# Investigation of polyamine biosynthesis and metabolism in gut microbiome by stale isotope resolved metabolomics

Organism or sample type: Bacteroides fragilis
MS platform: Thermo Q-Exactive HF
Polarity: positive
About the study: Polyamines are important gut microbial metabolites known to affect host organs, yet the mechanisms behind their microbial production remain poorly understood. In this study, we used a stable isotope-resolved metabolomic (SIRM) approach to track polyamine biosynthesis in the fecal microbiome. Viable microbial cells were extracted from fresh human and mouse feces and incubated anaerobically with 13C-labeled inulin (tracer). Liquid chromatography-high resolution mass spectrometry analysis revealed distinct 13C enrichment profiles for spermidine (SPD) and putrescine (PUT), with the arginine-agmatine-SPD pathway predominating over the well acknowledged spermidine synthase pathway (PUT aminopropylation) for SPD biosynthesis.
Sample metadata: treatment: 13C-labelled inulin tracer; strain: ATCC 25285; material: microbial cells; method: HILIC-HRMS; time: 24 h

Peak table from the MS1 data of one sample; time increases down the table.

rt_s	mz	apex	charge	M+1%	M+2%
103	451.770	4.3e5	2	74	-
103	640.894	4.2e5	-	-	-
103	292.944	4.1e5	-	-	-
103	498.298	4.1e5	-	-	-
103	348.863	4.0e5	-	-	-
103	384.582	3.8e5	-	-	-
103	378.739	3.7e5	-	-	-
103	434.533	3.7e5	-	-	-
103	390.889	3.6e5	-	-	-
103	347.828	3.2e5	-	-	-
103	404.464	3.0e5	-	-	-
103	281.436	3.0e5	-	-	-
103	356.231	3.0e5	-	-	-
103	442.609	2.9e5	-	-	-
103	531.995	2.9e5	-	-	-
103	470.042	2.7e5	-	-	-
103	612.182	2.6e5	-	-	-
103	336.260	2.5e5	-	-	-
103	356.433	2.4e5	-	-	-
103	427.933	2.0e6	-	-	-
103	334.729	1.3e6	-	-	-
103	347.546	1.0e6	-	-	-
103	381.220	1.0e6	-	-	-
103	450.771	8.8e5	2	53	-
103	402.501	6.1e5	2	60	-
103	365.918	6.0e5	3	51	-
103	296.683	5.8e5	-	-	-
103	426.668	5.7e5	-	-	-
103	392.247	5.7e5	-	-	-
103	367.979	5.6e5	-	-	-
103	520.816	5.1e5	-	-	-
103	394.754	4.9e5	2	53	-
103	578.039	4.7e5	-	-	-
103	370.489	4.6e5	-	-	-
103	426.869	4.5e5	-	-	-
103	267.985	4.0e5	-	-	-
103	447.787	4.0e5	2	88	-
103	308.876	3.8e5	-	-	-
103	281.185	3.4e5	-	-	-
103	342.205	3.2e5	-	-	-
103	508.319	2.7e5	-	-	-
103	376.313	2.6e5	-	-	-
103	468.971	2.6e5	-	-	-
104	334.478	1.7e6	-	-	-
104	300.849	1.5e6	3	50	-
104	304.864	1.3e6	3	49	-
104	280.185	9.8e5	3	64	-
104	350.206	6.9e5	2	65	-
104	427.505	6.4e5	-	-	-
104	356.961	6.3e5	-	-	-
104	357.898	6.0e5	-	-	-
104	405.524	5.9e5	-	-	-
104	267.784	5.3e5	-	-	-
104	682.362	5.3e5	1	46	-
104	331.957	4.4e5	-	-	-
104	274.690	4.1e5	-	-	-
104	310.180	4.0e5	-	-	-
104	616.049	3.5e5	3	93	-
104	268.676	3.3e5	-	-	-
104	209.153	3.1e5	-	-	-
104	345.239	3.1e5	-	-	-
104	399.042	2.7e5	-	-	-
104	429.235	2.6e6	-	-	-
104	540.425	1.9e6	-	-	-
104	442.791	1.8e6	-	-	-
104	437.267	1.7e6	3	68	-
104	556.529	1.5e6	1	46	-
104	483.981	1.5e6	-	-	-
104	583.376	1.4e6	2	61	-
104	654.331	1.4e6	-	-	-
104	432.739	1.3e6	-	-	-
104	663.453	1.2e6	-	-	-
104	309.181	1.2e6	-	-	-
104	403.929	1.2e6	3	114	-
104	393.755	1.1e6	2	51	-
104	431.384	1.0e6	-	-	-
104	521.991	1.0e6	-	-	-
104	614.571	9.9e5	-	-	-
104	548.300	9.5e5	1	34	-
104	445.635	8.9e5	-	-	-
104	475.612	8.4e5	-	-	-
104	303.198	7.5e5	-	-	-
104	526.361	7.0e5	-	-	-
104	402.394	6.9e5	-	-	-
104	426.778	6.8e5	-	-	-
104	684.202	6.6e5	1	60	-
104	427.756	6.5e5	-	-	-
104	333.874	6.5e5	-	-	-
104	399.258	6.3e5	-	-	-
104	536.165	6.1e5	1	50	-
104	640.392	6.0e5	-	-	-
104	391.284	6.0e5	-	-	-
104	346.887	4.5e5	-	-	-
104	586.361	4.0e5	-	-	-
104	468.441	4.0e5	-	-	-
104	310.205	3.9e5	-	-	-
104	585.564	3.8e5	-	-	-
104	570.545	3.6e5	-	-	-
104	462.811	3.6e5	-	-	-
104	422.592	3.5e5	-	-	-
104	301.703	3.4e5	-	-	-
104	358.718	3.3e5	-	-	-
104	546.400	3.2e5	-	-	-
104	489.635	3.1e5	-	-	-
104	531.660	3.0e5	-	-	-
104	357.884	3.0e5	-	-	-
104	469.792	2.5e5	-	-	-
104	710.517	2.4e5	-	-	-
104	559.539	2.4e5	-	-	-
104	444.788	2.4e5	-	-	-
105	513.809	1.3e6	-	-	-
105	462.289	1.3e6	-	-	-
105	504.389	6.4e5	1	28	-
105	570.824	5.5e5	2	82	-
105	521.318	4.7e5	-	-	-
105	586.567	4.6e5	-	-	-
105	586.540	4.3e5	-	-	-
105	758.221	4.3e5	-	-	-
105	405.775	4.0e5	-	-	-
105	362.799	3.5e5	-	-	-
105	284.185	3.5e5	-	-	-
105	463.041	3.4e5	-	-	-
105	352.246	3.3e5	-	-	-
105	370.634	3.0e5	-	-	-
105	531.274	2.8e5	-	-	-
105	381.055	2.4e5	-	-	-
106	404.373	5.2e5	-	-	-
106	615.575	3.9e5	-	-	-
107	309.870	8.4e5	-	-	-
107	336.567	6.0e5	-	-	-
107	527.995	3.9e5	-	-	-
107	381.203	3.7e5	-	-	-
107	308.696	2.9e5	-	-	-
107	504.575	2.8e5	-	-	-
107	483.647	1.8e6	-	-	-
107	252.166	1.1e6	-	-	-
107	357.336	8.9e5	1	35	-
107	584.561	8.1e5	-	-	-
107	445.970	7.8e5	3	58	-
107	271.526	6.2e5	3	61	-
107	244.191	6.1e5	-	-	-
107	378.237	6.0e5	-	-	-
107	642.602	5.6e5	1	42	-
107	310.853	4.8e5	-	-	-
107	655.335	4.6e5	-	-	-
107	444.241	3.9e5	-	-	-
107	337.217	3.7e5	-	-	-
107	569.460	3.6e5	-	-	-
107	396.243	3.6e5	-	-	-
107	578.373	3.5e5	-	-	-
107	672.551	2.9e5	-	-	-
107	441.413	2.7e5	-	-	-
107	323.472	2.6e5	-	-	-
107	664.490	2.5e5	-	-	-
108	358.217	2.0e6	-	-	-
108	379.227	1.2e6	2	47	-
108	514.310	1.0e6	-	-	-
108	463.800	1.0e6	2	52	-
108	419.774	9.6e5	2	64	-
108	351.912	7.6e5	-	-	-
108	462.378	7.0e5	-	-	-
108	541.429	6.5e5	-	-	-
108	497.796	5.5e5	-	-	-
108	713.421	5.4e5	1	37	-
108	324.187	4.9e5	-	-	-
108	263.505	4.5e5	-	-	-
108	542.336	4.5e5	3	81	-
108	253.164	4.0e5	-	-	-
108	574.321	3.6e5	-	-	-
108	491.795	3.5e5	-	-	-
108	325.220	3.3e5	-	-	-
108	387.223	3.2e5	-	-	-
108	445.038	3.1e5	-	-	-
108	514.812	3.0e5	-	-	-
108	410.726	2.9e5	-	-	-
108	519.827	2.8e5	-	-	-
109	293.190	1.7e6	2	30	-
109	456.793	8.5e5	-	-	-
109	518.368	6.6e5	1	46	-
109	581.292	4.2e5	-	-	-
109	443.292	4.2e5	-	-	-
109	356.206	4.1e5	-	-	-
109	527.660	3.6e5	-	-	-
109	451.248	3.4e5	-	-	-
109	576.331	3.3e5	-	-	-
109	285.298	3.2e5	-	-	-
109	584.380	3.1e5	-	-	-
109	345.485	3.0e5	-	-	-
109	473.295	2.4e5	-	-	-
109	322.211	2.1e6	-	-	-
109	388.342	6.0e5	-	-	-
109	394.233	5.4e5	2	46	-
109	512.985	5.1e5	3	78	-
109	336.902	4.2e5	-	-	-
109	557.011	3.8e5	3	80	-
109	353.266	3.0e5	-	-	-
109	252.667	2.9e5	-	-	-
109	274.690	2.8e5	-	-	-
109	601.371	2.7e5	-	-	-
109	343.198	2.6e5	-	-	-
109	502.316	2.5e5	-	-	-
110	324.217	1.2e6	-	-	-
110	526.862	4.4e5	-	-	-
110	381.297	4.2e5	-	-	-
110	357.234	3.7e5	-	-	-
110	389.111	3.6e5	-	-	-
110	357.300	3.3e5	-	-	-
110	355.892	3.0e5	-	-	-
111	476.358	1.1e6	-	-	-
111	172.133	6.1e5	-	-	-
111	375.321	5.1e5	-	-	-
111	291.149	3.1e5	-	-	-
112	170.117	3.7e5	-	-	-
113	376.342	1.7e6	1	30	-
113	348.310	1.1e6	1	21	-
113	327.337	7.4e5	1	18	-
113	359.315	7.2e5	-	-	-
113	283.263	6.9e5	-	-	-
113	321.222	5.6e5	-	-	-
113	316.284	4.8e5	-	-	-
113	205.086	4.4e5	-	-	-
113	571.686	3.8e5	3	56	-
113	352.246	2.4e5	-	-	-
113	315.204	2.4e6	-	-	-
113	431.311	2.1e6	1	28	24
113	257.185	2.0e6	-	-	-
113	284.294	1.2e6	-	-	-
113	149.023	1.1e6	-	-	-
113	322.713	1.0e6	-	-	-
113	434.347	1.0e6	-	-	-
113	343.284	7.9e5	-	-	-
113	331.284	6.9e5	-	-	-
113	280.263	6.5e5	-	-	-
113	448.363	5.7e5	-	-	-
113	362.758	5.4e5	2	37	-
113	567.363	4.2e5	-	-	-
113	472.290	4.0e5	-	-	-
113	477.361	4.0e5	-	-	-
113	679.538	3.4e5	-	-	-
113	334.178	2.8e5	-	-	-
114	445.244	4.2e5	-	-	-
114	299.258	4.9e5	-	-	-
114	429.172	2.8e5	-	-	-
115	119.086	2.5e5	-	-	-
115	317.151	2.5e5	-	-	-
115	314.305	2.4e5	-	-	-
115	256.263	1.3e6	-	-	-
115	271.226	5.5e5	-	-	-
115	242.175	2.9e5	-	-	-
117	278.185	1.1e6	-	-	-
117	416.228	7.3e5	1	28	-
117	244.185	4.7e5	-	-	-
117	374.363	3.7e5	-	-	-
117	315.705	9.8e5	-	-	-
117	280.162	9.6e5	-	-	-
117	474.268	8.5e5	-	-	-
117	406.785	5.0e5	-	-	-
117	502.280	4.3e5	-	-	-
117	412.145	4.2e5	-	-	-
117	488.300	4.1e5	1	41	-
117	286.274	3.9e5	-	-	-
117	250.190	2.4e5	-	-	-
118	599.390	1.8e6	1	36	-
118	473.263	1.3e6	-	-	-
118	558.328	1.1e6	1	34	-
118	562.821	9.7e5	1	24	-
118	399.310	6.0e5	-	-	-
118	417.321	5.8e5	-	-	-
118	281.138	5.4e5	-	-	-
118	448.765	4.0e5	2	64	-
118	441.307	3.8e5	-	-	-
118	429.307	3.6e5	-	-	-
118	403.232	3.4e5	-	-	-
118	394.289	3.4e5	-	-	-
118	435.350	3.3e5	-	-	-
118	417.296	3.1e5	-	-	-
118	287.196	2.8e5	-	-	-
118	404.219	2.6e5	-	-	-
118	550.792	9.8e5	2	70	-
118	344.254	6.2e5	-	-	-
118	663.349	6.0e5	1	47	-
118	330.336	5.6e5	-	-	-
118	358.368	4.7e5	-	-	-
118	387.193	3.2e5	-	-	-
118	528.339	2.6e5	-	-	-
119	265.196	1.6e6	2	34	-
119	427.291	7.0e5	1	35	-
119	358.258	4.7e5	-	-	-
119	336.165	4.6e5	-	-	-
119	278.687	3.9e5	-	-	-
119	421.317	3.8e5	-	-	-
119	159.065	3.6e5	-	-	-
119	304.874	2.9e5	-	-	-
119	445.746	2.7e5	-	-	-
120	393.285	1.4e6	-	-	-
120	563.322	7.3e5	-	-	-
120	223.063	3.8e5	-	-	-
120	241.154	2.5e5	-	-	-
120	338.144	2.9e5	-	-	-
121	308.134	1.9e6	1	15	-
121	401.275	3.5e5	-	-	-
122	376.223	2.8e6	1	20	-
122	360.238	2.1e6	1	19	-
122	228.196	9.4e5	-	-	-
122	330.238	8.1e5	1	23	-
122	588.350	4.9e5	1	48	-
122	294.679	3.4e5	-	-	-
122	291.107	3.1e5	-	-	-
122	244.191	3.0e6	1	14	14
122	652.402	2.2e6	1	37	-
122	346.222	1.8e6	-	-	-
122	226.180	1.2e6	1	14	-
122	540.308	1.2e6	2	74	-
122	439.291	7.4e5	1	26	-
122	574.286	6.9e5	-	-	-
122	491.286	5.8e5	-	-	-
122	289.248	4.5e5	-	-	-
122	602.264	4.4e5	1	26	-
122	504.280	4.1e5	-	-	-
122	310.149	3.2e5	-	-	-
122	154.086	3.2e5	-	-	-
122	627.350	3.0e5	-	-	-
122	273.181	3.0e5	-	-	-
123	463.255	8.9e5	1	28	-
123	342.238	7.9e5	-	-	-
123	419.726	7.0e5	2	38	-
123	279.170	7.0e5	-	-	-
123	619.289	3.5e5	-	-	-
124	477.270	1.4e6	1	30	-
124	485.358	1.3e6	1	29	-
124	576.350	7.6e5	1	30	-
124	553.334	6.4e5	1	32	-
124	496.276	4.4e5	-	-	-
124	534.292	3.6e5	-	-	-
124	520.332	2.9e5	-	-	-
124	476.306	4.2e5	-	-	-
126	432.280	4.6e5	-	-	-
127	455.227	3.8e5	-	-	-
127	386.248	3.2e5	-	-	-
127	471.220	3.2e5	-	-	-
127	402.198	3.1e5	-	-	-
127	312.166	3.1e5	-	-	-
127	356.192	2.6e5	-	-	-
127	384.187	3.7e5	-	-	-
127	545.293	2.4e5	-	-	-
128	227.102	2.9e6	1	13	-
128	203.139	2.7e6	1	10	-
128	260.160	2.6e6	1	11	-
128	233.149	2.6e6	1	14	-
128	217.155	2.5e6	1	12	-
128	272.160	2.5e6	1	11	-
128	366.213	2.4e6	1	20	-
128	288.191	2.0e6	1	14	-
128	344.181	1.9e6	1	14	-
128	302.196	1.6e6	1	17	-
128	301.150	1.5e6	-	-	-
128	290.171	1.4e6	1	16	-
128	451.218	1.4e6	1	24	-
128	332.181	1.3e6	-	-	-
128	345.213	1.3e6	-	-	-
128	269.161	1.3e6	1	14	-
128	332.218	1.3e6	1	18	-
128	375.187	1.2e6	1	30	22
128	472.240	1.1e6	1	28	-
128	274.176	1.1e6	-	-	-
128	253.129	1.1e6	-	-	-
128	328.223	8.9e5	-	-	-
128	247.111	8.8e5	-	-	-
128	539.318	8.8e5	-	-	-
128	205.118	8.4e5	-	-	-
128	303.166	8.3e5	-	-	-
128	190.107	8.2e5	-	-	-
128	351.175	8.0e5	-	-	-
128	188.128	7.8e5	-	-	-
128	359.228	7.6e5	-	-	-
128	388.254	7.5e5	-	-	-
128	276.155	7.2e5	-	-	-
128	400.219	7.2e5	-	-	-
128	635.339	7.1e5	1	38	-
128	245.149	6.9e5	-	-	-
128	304.133	6.6e5	-	-	-
128	365.192	6.4e5	-	-	-
128	360.212	6.4e5	-	-	-
128	471.256	6.3e5	-	-	-
128	315.166	6.2e5	-	-	-
128	284.135	5.9e5	-	-	-
128	223.108	5.9e5	-	-	-
128	369.188	5.8e5	-	-	-
128	316.150	5.8e5	-	-	-
128	281.160	5.8e5	-	-	-
128	320.181	5.8e5	-	-	-
128	255.145	5.6e5	-	-	-
128	295.129	5.4e5	-	-	-
128	355.161	5.4e5	-	-	-
128	253.118	5.3e5	-	-	-
128	383.204	5.2e5	-	-	-
128	270.145	5.2e5	-	-	-
128	419.213	5.0e5	-	-	-
128	380.193	5.0e5	-	-	-
128	405.198	5.0e5	-	-	-
